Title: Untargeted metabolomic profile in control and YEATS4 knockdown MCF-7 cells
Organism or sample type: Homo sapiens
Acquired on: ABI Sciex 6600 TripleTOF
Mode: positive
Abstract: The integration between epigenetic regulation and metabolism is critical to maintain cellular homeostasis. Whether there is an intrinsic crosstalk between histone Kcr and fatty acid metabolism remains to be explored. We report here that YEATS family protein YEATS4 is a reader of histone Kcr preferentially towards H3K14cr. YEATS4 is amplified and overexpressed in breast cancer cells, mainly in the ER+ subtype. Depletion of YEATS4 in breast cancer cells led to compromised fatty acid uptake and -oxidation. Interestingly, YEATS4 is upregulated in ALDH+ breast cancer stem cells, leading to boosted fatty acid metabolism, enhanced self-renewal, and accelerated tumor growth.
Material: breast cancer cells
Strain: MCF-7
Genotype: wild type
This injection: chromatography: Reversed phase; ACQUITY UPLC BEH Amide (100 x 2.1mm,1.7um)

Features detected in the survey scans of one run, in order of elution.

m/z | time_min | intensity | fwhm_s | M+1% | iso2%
243.034 | 7.52 | 3.3e3 | 6 | - | -
303.060 | 7.52 | 2.7e3 | 4 | - | -
364.715 | 7.52 | 1.5e3 | 6 | - | -
264.058 | 7.53 | 9.6e3 | 3 | - | -
625.037 | 7.53 | 2.7e3 | 4 | - | -
744.076 | 7.53 | 2.2e3 | 3 | - | -
327.020 | 7.53 | 2.2e3 | 26 | - | -
722.093 | 7.54 | 1.1e4 | 4 | 38 | 13
826.072 | 7.54 | 8.0e3 | 3 | - | -
1183.108 | 7.54 | 7.6e3 | 2 | - | -
286.098 | 7.54 | 6.1e3 | 5 | 16 | -
1008.114 | 7.54 | 4.6e3 | 4 | - | -
803.143 | 7.54 | 4.2e3 | 3 | - | -
307.043 | 7.54 | 4.0e3 | 2 | - | -
187.086 | 7.54 | 2.3e3 | 4 | - | -
944.146 | 7.54 | 1.6e3 | 4 | - | -
1178.158 | 7.55 | 8.5e3 | 2 | - | -
292.993 | 7.55 | 3.8e3 | 3 | - | -
1195.186 | 7.55 | 3.2e3 | 2 | - | -
274.982 | 7.55 | 3.1e3 | 4 | - | -
985.095 | 7.55 | 2.7e3 | 2 | - | -
716.997 | 7.55 | 2.5e3 | 4 | - | -
555.129 | 7.55 | 1.6e3 | 5 | - | -
97.031 | 7.55 | 1.5e3 | 4 | - | -
619.019 | 7.56 | 8.6e3 | 4 | 15 | -
338.090 | 7.56 | 6.1e3 | 7 | - | -
614.145 | 7.56 | 2.4e3 | 6 | - | -
462.165 | 7.56 | 2.1e3 | 5 | - | -
332.083 | 7.56 | 1.6e3 | 5 | - | -
786.125 | 7.57 | 6.0e3 | 4 | 46 | 21
947.216 | 7.57 | 3.5e3 | 6 | - | -
587.243 | 7.58 | 6.1e3 | 3 | 50 | -
237.204 | 7.58 | 2.3e3 | 55 | - | -
1151.254 | 7.58 | 2.2e3 | 5 | 149 | -
552.148 | 7.58 | 1.7e3 | 4 | - | -
538.188 | 7.58 | 1.7e3 | 9 | - | -
463.114 | 7.60 | 4.8e3 | 2 | - | -
87.102 | 7.60 | 3.1e3 | 11 | - | -
547.155 | 7.60 | 2.5e3 | 9 | - | -
247.105 | 7.60 | 1.9e3 | 6 | - | -
